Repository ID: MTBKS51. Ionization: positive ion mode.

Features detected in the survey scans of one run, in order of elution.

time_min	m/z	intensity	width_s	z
8.92	105.069	1.0e2	15	1
8.92	267.118	6.6e1	5	-
8.92	409.158	4.9e1	8	-
8.92	369.164	4.1e1	4	-
8.93	432.233	9.0e1	19	1
8.93	486.095	3.4e1	5	-
8.95	425.137	3.5e1	6	-
8.95	171.988	3.1e1	6	-
8.95	409.152	4.8e1	4	-
8.98	139.988	3.1e1	10	-
8.99	281.104	3.8e1	5	-
9.00	466.209	3.4e1	7	-
9.01	281.096	3.2e1	5	-
9.02	111.982	3.9e1	14	-
9.03	102.012	4.5e1	38	-
9.03	267.122	4.5e1	13	-
9.05	419.225	4.9e1	8	-
9.12	154.987	4.1e1	3	-
9.12	151.952	3.8e1	5	-
9.12	466.219	3.3e1	4	-
9.19	474.245	5.1e1	18	-
9.22	419.220	3.7e1	13	-
9.22	171.990	3.2e1	12	-
9.23	267.119	4.2e1	5	-
9.26	128.951	9.6e1	28	-
9.26	242.281	6.8e1	18	-
9.26	182.972	3.5e1	5	-
9.27	474.238	4.2e1	4	-
9.27	115.964	3.1e1	26	-
9.28	139.988	3.3e1	7	-
9.28	169.977	3.3e1	12	-
9.29	153.954	4.1e1	4	-
9.33	141.959	6.3e1	49	-
9.34	153.950	3.5e1	12	-
9.35	404.205	3.8e1	8	-
9.41	419.222	3.7e1	5	1
9.41	267.120	3.6e1	7	-
9.42	388.176	9.4e1	4	-
9.43	121.959	3.2e1	12	-
9.44	432.232	4.6e1	9	1
9.45	154.989	5.4e1	10	-
9.45	169.976	3.1e1	7	-
9.46	153.953	3.3e1	4	-
9.50	151.950	4.5e1	26	-
9.50	141.962	6.5e1	9	-
9.56	154.986	4.1e1	11	-
9.56	242.280	3.9e1	8	-
9.57	153.950	3.5e1	9	-
9.58	151.953	4.9e1	5	-
9.61	139.987	3.1e1	13	-
9.67	242.286	3.4e1	5	-
9.69	171.990	3.2e1	3	-
9.72	151.950	4.8e1	46	-
9.77	153.951	4.0e1	8	-
9.78	128.950	7.1e1	63	-
9.79	141.959	6.1e1	37	-
9.81	171.988	3.2e1	4	-
9.82	121.959	3.3e1	13	-
9.83	153.952	3.8e1	8	-
9.86	186.953	8.2e1	5	-
9.86	242.284	3.7e1	6	-
9.87	182.976	3.6e1	4	-
9.90	121.957	3.5e1	23	-
9.96	102.011	3.1e1	12	-
10.00	346.291	5.1e1	8	1
10.01	111.983	3.3e1	18	-
10.03	135.115	3.4e1	11	-
10.14	130.007	7.7e1	57	-
10.16	102.013	3.4e1	13	-
10.21	184.982	3.2e1	5	-
10.22	169.975	3.2e1	4	-
10.24	154.989	3.5e1	7	-
10.26	354.282	7.5e1	7	-
10.26	182.969	4.6e1	7	-
10.28	368.298	3.1e1	14	-
10.31	149.953	8.3e1	114	-
10.31	354.277	8.0e1	7	-
10.31	141.960	5.6e1	5	-
10.32	158.001	9.3e1	26	-
10.32	171.987	3.1e1	9	-
10.33	153.950	4.1e1	13	-
10.36	111.521	3.2e1	4	-
10.38	186.960	7.4e1	5	-
10.42	139.986	4.2e1	51	-
10.42	184.980	3.1e1	3	-
10.48	141.959	5.6e1	19	-
10.49	186.955	7.9e1	9	-
10.57	154.987	4.2e1	10	-
10.62	153.952	3.5e1	6	-
10.68	153.949	4.4e1	18	-
10.72	186.958	7.6e1	8	-
10.74	151.950	5.5e1	28	-
10.76	158.002	9.8e1	115	-
10.77	139.989	4.6e1	14	-
10.78	154.988	3.6e1	4	-
10.80	153.952	3.8e1	6	-
10.81	141.961	6.3e1	5	-
10.84	184.982	3.2e1	9	-
10.85	184.987	3.4e1	9	-
10.87	149.952	9.2e1	17	-
10.87	354.280	5.5e1	13	-
10.94	141.958	6.2e1	10	-
10.98	184.984	3.6e1	6	-
10.98	186.958	7.2e1	4	-
11.01	128.951	5.9e1	26	-
11.04	153.950	4.6e1	23	-
11.07	151.950	5.1e1	21	-
11.08	186.957	6.0e1	10	-
11.08	139.987	4.7e1	22	-
11.09	184.981	4.7e1	6	-
11.09	143.961	3.3e1	14	-
11.16	121.958	4.1e1	55	-
11.22	184.986	3.4e1	5	-
11.31	141.962	4.9e1	6	-
11.31	139.990	3.9e1	6	-
11.34	186.957	7.1e1	16	-
11.37	110.017	5.9e1	336	-
11.37	130.965	5.5e1	32	-
11.37	184.984	4.9e1	10	-
11.38	115.965	3.6e1	51	-
11.39	121.958	3.3e1	4	-
11.42	141.960	6.2e1	3	-
11.42	184.980	4.0e1	3	-
11.49	141.962	6.1e1	9	-
11.52	121.961	3.3e1	8	-
11.53	153.950	4.1e1	18	-
11.54	182.956	3.6e1	7	-
11.54	121.959	3.4e1	26	-
11.56	151.950	6.3e1	50	-
11.58	186.961	6.3e1	4	-
11.59	154.987	3.2e1	7	-
11.61	130.007	6.2e1	82	-
11.63	143.959	3.1e1	7	-
11.64	184.982	4.6e1	8	-
11.68	149.952	1.0e2	83	-
11.69	130.967	3.8e1	6	-
11.71	616.454	3.5e1	9	-
11.72	101.070	3.7e1	51	-
11.75	498.400	4.2e1	4	-
11.75	396.325	4.1e1	4	-
11.76	366.320	3.9e1	5	-
11.80	572.438	5.3e1	4	-
11.80	130.964	3.9e1	30	-
11.80	130.006	5.7e1	5	-
11.80	401.284	3.8e1	12	-
11.80	139.924	3.2e1	15	-
11.81	396.331	4.6e1	5	-
11.81	410.343	4.4e1	6	-
11.83	423.331	3.6e1	8	-
11.84	498.388	4.1e1	6	-
11.85	141.958	5.1e1	28	-
11.85	153.950	4.6e1	15	-
11.87	186.958	5.2e1	5	-
11.87	485.386	4.4e1	19	-
11.88	572.427	6.1e1	7	-
11.90	182.954	5.2e1	3	-
11.90	542.421	3.9e1	12	-
11.91	423.332	3.6e1	4	-
11.91	143.961	3.3e1	12	-
11.91	104.505	3.8e1	70	-
11.92	410.347	6.3e1	7	-
11.92	498.398	4.3e1	6	-
11.93	335.282	5.6e1	5	-
11.96	396.329	5.9e1	9	-
11.99	572.435	7.5e1	17	-
11.99	423.324	3.4e1	5	-
12.00	366.317	4.9e1	21	-
12.00	401.278	3.7e1	3	-
12.00	143.958	3.4e1	3	-
12.02	158.962	9.9e1	63	-
12.03	454.368	5.5e1	22	-
12.03	542.421	4.6e1	11	-
12.08	115.965	3.5e1	40	-
12.08	498.400	5.2e1	5	-
12.09	184.985	6.2e1	30	-
12.12	141.960	5.2e1	2	-
12.12	423.330	4.6e1	8	-
12.13	424.347	3.4e1	10	-
12.13	366.314	4.7e1	4	-
12.13	441.355	3.2e1	6	-
12.13	143.960	3.1e1	9	-
12.16	498.392	5.4e1	15	-
12.17	440.353	1.2e2	32	-
12.19	616.460	4.7e1	38	-
12.20	528.406	1.1e2	28	-
12.20	410.344	6.6e1	19	-
12.20	130.966	3.3e1	12	-
12.23	335.276	6.8e1	35	-
12.23	423.334	5.2e1	8	-
12.25	182.961	5.7e1	6	-
12.26	440.350	1.1e2	9	-
12.26	349.292	3.2e1	13	-
12.27	556.434	3.4e1	7	-
12.28	528.412	1.1e2	6	-
12.28	115.966	3.3e1	8	-
12.28	468.380	3.1e1	6	-
12.29	528.405	1.1e2	8	1
12.30	484.379	1.4e2	45	1
12.30	498.397	6.2e1	13	-
12.32	440.355	1.3e2	3	-
12.33	335.274	7.2e1	14	-
12.34	379.304	5.9e1	12	-
12.34	182.957	4.1e1	5	-
12.34	143.961	3.6e1	6	-
12.35	396.330	6.8e1	27	-
12.35	141.959	5.1e1	22	-
12.35	423.326	4.3e1	7	-
12.35	445.309	3.6e1	11	-
12.35	101.070	4.1e1	36	-
12.35	441.360	3.5e1	6	-
12.37	454.366	6.3e1	3	-
12.37	130.008	5.2e1	26	-
12.37	153.951	5.1e1	33	-
12.38	186.966	5.3e1	7	-
12.38	401.284	4.6e1	6	-
12.38	125.959	3.1e1	8	-
12.39	279.155	3.1e1	5	-
12.40	440.353	8.1e1	6	-
12.40	454.370	5.3e1	11	-
12.40	424.350	3.3e1	6	-
12.41	498.401	3.9e1	5	-
12.41	277.177	3.5e1	9	-
12.41	128.952	3.5e1	4	-
12.42	380.323	4.5e1	14	-
12.46	556.441	3.6e1	7	-
12.47	528.405	6.2e1	18	1
12.48	186.962	4.8e1	7	-
12.49	158.002	8.0e1	58	-
12.50	139.987	7.3e1	76	-
12.52	205.083	3.1e1	10	-
12.52	140.997	3.3e1	13	-
12.54	279.156	3.1e1	6	-
12.55	440.351	6.4e1	6	1
12.57	512.408	5.4e1	20	-
12.57	396.332	3.8e1	5	-
12.58	556.432	4.6e1	10	-
12.58	498.395	3.8e1	12	-
12.59	556.440	5.4e1	5	1
12.60	468.374	4.4e1	7	-
12.60	140.994	3.5e1	4	-
12.60	379.305	3.1e1	7	-
12.61	600.457	3.9e1	10	-
12.61	366.314	3.3e1	5	-
12.62	468.388	4.1e1	4	-
12.62	379.299	3.1e1	4	-
12.62	440.358	5.3e1	4	-
12.62	454.372	4.3e1	14	-
12.62	112.514	3.2e1	5	-
12.63	335.277	4.5e1	12	-
12.64	143.962	4.1e1	17	-
12.64	121.959	3.7e1	63	-
12.66	410.347	4.9e1	15	-
12.67	396.339	3.7e1	8	-
12.68	130.009	3.8e1	15	-
12.68	440.349	5.7e1	4	-
12.72	279.157	4.2e1	4	-
12.72	141.921	4.1e1	25	-
12.73	140.993	3.1e1	7	-
12.74	182.963	7.2e1	5	-
12.74	143.958	4.4e1	8	-
12.74	366.326	3.3e1	5	-
12.78	149.022	1.3e2	34	-
12.78	572.436	3.6e1	15	-
12.78	424.348	3.5e1	4	-
12.79	182.959	7.1e1	15	-
12.79	600.460	3.7e1	7	-
12.79	130.963	3.4e1	19	-
12.79	512.404	5.1e1	10	-
12.79	468.386	4.6e1	12	-
12.80	556.434	5.0e1	14	-
12.81	186.978	4.0e1	6	-
12.83	454.365	4.1e1	6	-
12.83	335.274	4.0e1	12	-
12.83	498.394	3.2e1	10	-
12.84	440.355	5.5e1	15	-
12.87	171.984	3.2e1	14	-
12.88	184.984	7.3e1	37	-
12.90	424.358	4.3e1	18	-
12.90	139.924	3.3e1	45	-
12.91	186.983	4.4e1	5	-
12.93	182.960	7.5e1	7	-
12.93	396.340	4.3e1	6	-
12.95	468.381	4.4e1	5	-
12.95	141.984	3.8e1	3	-
12.95	614.474	3.2e1	4	-
12.95	140.994	4.4e1	14	-
12.95	440.350	4.1e1	3	-
12.95	600.461	3.1e1	8	-
12.96	468.376	4.7e1	6	-
12.96	410.345	3.9e1	3	-
12.98	424.363	4.7e1	6	-
12.99	484.385	6.0e1	6	-
13.00	130.007	4.0e1	23	-
13.01	658.498	3.6e1	12	-
13.01	113.964	3.1e1	24	-
13.01	410.352	3.9e1	4	-
13.01	154.970	3.3e1	5	-
13.02	396.330	3.9e1	3	-
13.02	190.979	3.1e1	27	-
13.04	139.986	8.5e1	4	-
13.04	440.356	4.9e1	11	-
13.04	149.020	4.2e1	6	-
13.05	158.960	6.1e1	7	-
13.06	410.358	3.8e1	4	-
13.07	572.439	3.6e1	4	-
13.09	512.406	5.2e1	19	-
13.09	556.424	3.5e1	5	-
13.12	410.352	5.0e1	3	-
13.12	570.451	3.1e1	7	-
13.12	182.959	6.5e1	5	-
13.12	103.505	6.2e1	214	-
13.12	139.926	4.3e1	10	-
13.13	484.376	6.1e1	11	-
13.13	454.368	4.4e1	22	-
13.16	158.963	5.9e1	7	-
13.16	528.404	5.1e1	7	-
13.17	121.958	3.7e1	24	-
13.19	526.423	4.1e1	11	-
13.20	556.430	3.5e1	12	-
13.22	182.958	7.8e1	7	-
13.22	149.022	3.5e1	21	-
13.22	141.921	3.3e1	15	-
13.23	482.389	4.1e1	7	-
13.25	614.478	4.1e1	8	-
13.25	180.952	3.8e1	17	-
13.25	165.985	3.5e1	7	-
13.26	396.344	4.1e1	7	-
13.26	658.506	3.3e1	5	-
13.27	153.950	6.2e1	59	-
13.27	440.359	5.9e1	13	-
13.27	528.401	5.0e1	7	-
13.28	186.973	5.5e1	6	-
13.30	468.378	3.8e1	15	-
13.30	130.009	3.3e1	23	-
13.31	498.397	3.2e1	6	-
13.32	396.338	4.7e1	4	-
13.33	158.960	5.3e1	19	-
13.33	526.415	5.1e1	6	-
13.34	424.372	5.5e1	5	-
13.34	440.350	5.2e1	6	-
13.34	154.973	3.9e1	6	-
13.35	702.534	3.8e1	14	1
13.35	408.353	3.4e1	9	-
13.36	223.985	5.1e1	8	-
13.36	454.369	4.4e1	16	-
13.37	141.923	3.2e1	10	-
13.38	526.423	5.1e1	7	-
13.39	141.980	5.0e1	4	-
13.39	223.988	4.3e1	31	-
13.39	366.314	3.2e1	4	-
13.40	410.352	5.6e1	18	-
13.40	658.509	4.5e1	6	-
13.42	139.923	3.9e1	13	-
13.42	482.392	3.8e1	3	-
13.43	403.230	4.9e1	7	-
13.43	572.435	3.4e1	9	-
13.43	422.370	3.4e1	7	-
13.44	113.017	3.2e1	4	-
13.45	154.965	3.2e1	10	-
13.45	180.950	3.2e1	6	-
13.47	182.957	7.6e1	3	-
13.47	468.384	3.6e1	7	-
13.48	484.385	7.1e1	10	-
13.48	528.408	5.4e1	16	-
13.48	335.276	3.2e1	9	-
13.49	403.234	5.0e1	3	-
13.49	102.127	3.1e1	27	-
13.52	834.612	3.5e1	5	-
13.53	482.405	4.8e1	8	-
13.55	410.358	5.8e1	3	-
13.55	614.481	5.5e1	6	-
13.55	101.070	5.0e1	70	-
13.55	526.427	4.8e1	4	-
13.56	223.990	4.2e1	3	-
13.56	102.507	9.3e1	281	-
13.56	329.157	3.2e1	6	-
13.57	141.983	5.5e1	13	-
13.57	572.434	3.6e1	5	-
13.58	482.390	4.1e1	3	-
13.59	186.979	4.8e1	4	-
13.59	878.633	3.2e1	13	-
13.60	570.453	5.6e1	14	-
13.60	424.368	4.7e1	2	-
13.60	498.391	3.6e1	5	-
13.61	165.986	3.9e1	19	-
13.61	379.306	3.5e1	4	-
13.61	121.957	3.2e1	6	-
13.62	153.951	6.0e1	8	-
13.62	512.404	4.2e1	10	-
13.62	408.354	3.8e1	5	-
13.63	115.965	4.8e1	89	-
13.63	542.428	3.3e1	4	-
13.64	121.958	3.1e1	6	-
13.65	454.369	5.1e1	6	-
13.65	408.364	3.3e1	7	-
13.66	440.351	5.5e1	8	-
13.66	512.413	3.8e1	3	-
13.66	329.159	3.4e1	6	-
13.66	498.399	3.2e1	6	-
13.66	403.227	6.9e1	12	1
